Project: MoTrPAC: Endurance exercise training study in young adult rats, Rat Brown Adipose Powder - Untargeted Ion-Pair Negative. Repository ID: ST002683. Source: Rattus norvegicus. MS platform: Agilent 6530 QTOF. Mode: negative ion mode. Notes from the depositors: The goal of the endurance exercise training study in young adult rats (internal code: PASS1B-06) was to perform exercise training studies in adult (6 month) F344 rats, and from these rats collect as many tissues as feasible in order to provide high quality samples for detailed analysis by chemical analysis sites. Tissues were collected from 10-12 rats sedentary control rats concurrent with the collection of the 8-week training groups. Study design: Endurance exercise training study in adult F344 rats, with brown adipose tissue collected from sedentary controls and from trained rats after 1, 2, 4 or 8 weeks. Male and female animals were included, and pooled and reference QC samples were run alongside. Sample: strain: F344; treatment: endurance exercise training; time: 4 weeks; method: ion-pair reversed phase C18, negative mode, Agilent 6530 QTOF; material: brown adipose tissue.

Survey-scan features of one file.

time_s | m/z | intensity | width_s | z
463 | 398.982 | 8.8e3 | 32 | 1
463 | 522.969 | 5.2e3 | 15 | -
463 | 115.921 | 4.8e3 | 33 | -
463 | 407.018 | 4.8e3 | 6 | -
463 | 482.995 | 3.9e3 | 5 | -
463 | 215.923 | 3.7e3 | 13 | -
463 | 464.992 | 2.9e3 | 12 | -
463 | 429.016 | 2.8e3 | 17 | -
463 | 382.013 | 2.7e3 | 17 | -
463 | 343.031 | 2.5e3 | 29 | -
463 | 536.177 | 2.4e3 | 14 | -
463 | 501.960 | 2.3e3 | 16 | -
463 | 119.036 | 2.1e3 | 30 | -
463 | 558.956 | 1.9e3 | 4 | -
464 | 425.973 | 4.6e3 | 17 | -
464 | 489.022 | 4.1e3 | 7 | -
464 | 258.991 | 3.4e3 | 12 | -
464 | 409.994 | 3.3e3 | 5 | -
464 | 562.985 | 3.1e3 | 29 | -
464 | 319.953 | 2.1e3 | 32 | -
465 | 520.988 | 2.9e3 | 5 | -
465 | 465.987 | 2.8e3 | 18 | -
465 | 215.186 | 2.6e3 | 22 | -
465 | 277.181 | 2.4e3 | 25 | -
465 | 424.001 | 2.3e3 | 6 | -
466 | 301.981 | 3.4e3 | 43 | -
466 | 507.978 | 3.2e3 | 17 | -
466 | 344.000 | 3.0e3 | 9 | -
466 | 299.160 | 2.5e3 | 19 | -
466 | 188.020 | 2.1e3 | 11 | -
466 | 356.994 | 2.0e3 | 6 | -
467 | 237.951 | 3.4e3 | 22 | -
467 | 363.006 | 2.4e3 | 15 | -
467 | 364.962 | 2.1e3 | 10 | -
467 | 361.919 | 2.0e3 | 11 | -
468 | 259.022 | 5.0e3 | 17 | -
468 | 200.955 | 4.6e3 | 6 | -
468 | 282.958 | 3.7e3 | 32 | -
468 | 512.969 | 3.6e3 | 8 | -
468 | 250.994 | 2.8e3 | 7 | -
468 | 401.962 | 2.3e3 | 7 | -
469 | 276.942 | 5.6e3 | 20 | -
469 | 360.972 | 4.9e3 | 7 | -
469 | 285.933 | 2.7e3 | 7 | -
469 | 445.946 | 2.4e3 | 8 | -
469 | 181.947 | 2.0e3 | 9 | -
470 | 168.991 | 6.6e3 | 6 | -
470 | 253.969 | 5.2e3 | 7 | -
470 | 338.989 | 3.9e3 | 6 | -
470 | 326.193 | 2.1e3 | 13 | -
472 | 96.970 | 8.0e3 | 12 | -
473 | 839.040 | 9.4e3 | 5 | 1
473 | 511.037 | 5.4e3 | 5 | -
473 | 78.960 | 4.8e3 | 11 | -
473 | 861.026 | 4.7e3 | 6 | -
473 | 599.986 | 4.0e3 | 7 | -
473 | 449.057 | 3.8e3 | 5 | -
473 | 481.017 | 3.5e3 | 7 | -
473 | 442.984 | 3.3e3 | 6 | -
473 | 583.058 | 2.9e3 | 7 | -
473 | 268.916 | 2.2e3 | 5 | -
473 | 527.960 | 2.2e3 | 9 | -
473 | 520.974 | 2.1e3 | 8 | -
474 | 427.014 | 9.3e3 | 7 | 1
474 | 423.971 | 8.7e3 | 7 | 1
474 | 429.989 | 8.6e3 | 7 | -
474 | 503.000 | 5.7e3 | 7 | 1
474 | 1009.047 | 5.4e3 | 5 | 1
474 | 748.008 | 5.2e3 | 7 | 1
474 | 438.970 | 4.5e3 | 6 | 1
474 | 280.023 | 4.0e3 | 5 | -
474 | 1100.042 | 4.0e3 | 6 | 1
474 | 505.975 | 3.9e3 | 7 | 1
474 | 691.029 | 3.4e3 | 6 | -
474 | 441.946 | 3.3e3 | 7 | -
474 | 302.003 | 3.3e3 | 6 | -
474 | 1163.080 | 3.2e3 | 5 | 1
474 | 509.016 | 3.1e3 | 7 | -
474 | 1031.027 | 3.1e3 | 6 | 1
474 | 1185.054 | 3.1e3 | 5 | 1
474 | 769.989 | 3.0e3 | 7 | -
474 | 211.002 | 2.6e3 | 8 | -
474 | 523.950 | 2.6e3 | 5 | -
474 | 767.021 | 2.5e3 | 6 | -
474 | 789.003 | 2.1e3 | 6 | -
474 | 504.940 | 2.0e3 | 8 | -
475 | 492.983 | 8.8e3 | 7 | 1
475 | 386.024 | 7.2e3 | 7 | -
475 | 486.967 | 6.7e3 | 7 | 1
475 | 832.985 | 3.0e3 | 6 | -
475 | 524.983 | 2.9e3 | 8 | -
475 | 1094.024 | 2.7e3 | 5 | -
475 | 508.949 | 2.7e3 | 6 | -
475 | 511.992 | 2.6e3 | 7 | -
475 | 483.991 | 2.2e3 | 7 | -
476 | 917.965 | 2.3e3 | 6 | -
476 | 789.077 | 2.2e3 | 4 | -
476 | 526.922 | 2.1e3 | 7 | -
477 | 983.994 | 2.4e3 | 12 | 1
480 | 426.984 | 2.3e3 | 5 | -
480 | 376.094 | 2.1e3 | 4 | -
480 | 340.970 | 2.0e3 | 4 | -
481 | 979.949 | 5.8e3 | 4 | 1
481 | 446.934 | 5.2e3 | 4 | -
481 | 717.018 | 4.7e3 | 4 | -
481 | 434.041 | 3.6e3 | 4 | -
481 | 1034.060 | 3.3e3 | 4 | 1
481 | 234.960 | 3.2e3 | 4 | -
481 | 222.937 | 3.0e3 | 4 | -
481 | 1049.071 | 3.0e3 | 4 | 1
481 | 1043.060 | 3.0e3 | 4 | 1
482 | 1132.051 | 9.8e3 | 3 | -
482 | 832.009 | 9.4e3 | 5 | -
482 | 748.038 | 9.3e3 | 3 | -
482 | 1117.040 | 9.2e3 | 3 | -
482 | 364.030 | 8.1e3 | 4 | -
482 | 410.007 | 7.2e3 | 4 | -
482 | 817.001 | 6.5e3 | 4 | 1
482 | 1075.085 | 5.5e3 | 3 | -
482 | 1097.063 | 3.7e3 | 3 | -
482 | 444.981 | 3.7e3 | 4 | -
482 | 78.954 | 3.7e3 | 4 | -
482 | 1102.032 | 3.7e3 | 4 | -
482 | 983.925 | 2.6e3 | 7 | -
482 | 370.043 | 2.5e3 | 3 | -
482 | 383.957 | 2.0e3 | 4 | -
485 | 817.058 | 4.3e3 | 4 | -
485 | 532.008 | 4.0e3 | 12 | -
485 | 687.091 | 3.0e3 | 4 | -
485 | 616.984 | 2.0e3 | 9 | -
485 | 547.976 | 2.0e3 | 9 | -
486 | 525.990 | 3.9e3 | 5 | -
488 | 299.007 | 4.9e3 | 26 | -
488 | 465.987 | 2.1e3 | 25 | -
489 | 301.981 | 2.5e3 | 27 | -
490 | 59.015 | 4.0e3 | 26 | -
490 | 381.009 | 3.6e3 | 24 | -
493 | 143.992 | 4.7e3 | 23 | -
493 | 141.017 | 3.9e3 | 26 | -
493 | 222.952 | 3.6e3 | 25 | -
493 | 243.900 | 2.6e3 | 25 | -
493 | 374.992 | 2.0e3 | 25 | -
494 | 955.972 | 6.9e3 | 4 | -
494 | 383.984 | 2.8e3 | 25 | -
494 | 306.049 | 2.4e3 | 8 | -
494 | 1062.020 | 2.2e3 | 5 | -
497 | 161.914 | 4.4e3 | 24 | -
497 | 237.951 | 2.1e3 | 24 | -
500 | 219.978 | 5.3e3 | 26 | -
500 | 134.047 | 2.9e3 | 5 | -
500 | 658.260 | 2.6e3 | 9 | 1
502 | 434.072 | 3.9e3 | 6 | 1
503 | 354.134 | 4.3e3 | 6 | -
503 | 463.010 | 2.6e3 | 19 | -
503 | 358.198 | 2.5e3 | 11 | -
503 | 486.877 | 2.1e3 | 19 | -
504 | 124.985 | 2.1e3 | 27 | -
505 | 225.927 | 5.9e3 | 23 | -
505 | 326.194 | 2.3e3 | 23 | 1
507 | 420.044 | 3.6e3 | 5 | -
508 | 321.050 | 2.5e3 | 5 | -
509 | 680.112 | 4.4e3 | 5 | -
510 | 682.128 | 6.5e3 | 4 | 1
510 | 1027.173 | 5.2e3 | 3 | -
510 | 526.028 | 4.0e3 | 12 | -
510 | 1029.188 | 3.3e3 | 4 | -
510 | 532.045 | 2.6e3 | 11 | -
510 | 668.112 | 2.4e3 | 4 | -
511 | 504.045 | 8.5e3 | 9 | -
511 | 368.038 | 7.4e3 | 9 | 1
511 | 510.061 | 6.3e3 | 12 | -
511 | 1056.186 | 5.1e3 | 9 | 1
511 | 1163.103 | 5.0e3 | 10 | -
511 | 737.083 | 4.5e3 | 9 | 1
511 | 360.074 | 2.9e3 | 7 | -
511 | 453.016 | 2.4e3 | 13 | -
511 | 1077.181 | 2.2e3 | 7 | -
511 | 518.068 | 2.0e3 | 7 | -
512 | 78.960 | 8.1e3 | 8 | -
512 | 791.087 | 6.6e3 | 8 | 1
512 | 461.997 | 5.6e3 | 9 | -
512 | 707.136 | 5.3e3 | 7 | -
512 | 1096.102 | 5.2e3 | 8 | 1
512 | 443.987 | 5.0e3 | 9 | -
512 | 1073.155 | 4.7e3 | 7 | 2
512 | 1059.157 | 4.5e3 | 6 | 2
512 | 507.020 | 4.3e3 | 11 | 1
512 | 59.959 | 4.3e3 | 5 | -
512 | 1140.108 | 4.2e3 | 6 | 1
512 | 96.970 | 3.9e3 | 8 | -
512 | 211.002 | 3.7e3 | 10 | -
512 | 63.455 | 3.2e3 | 5 | -
512 | 899.624 | 3.2e3 | 6 | 2
512 | 896.617 | 3.1e3 | 9 | 2
512 | 749.038 | 2.8e3 | 8 | -
512 | 1160.139 | 2.7e3 | 9 | 1
512 | 61.697 | 2.6e3 | 5 | -
512 | 61.617 | 2.5e3 | 5 | -
512 | 1054.198 | 2.3e3 | 6 | -
512 | 63.295 | 2.1e3 | 5 | -
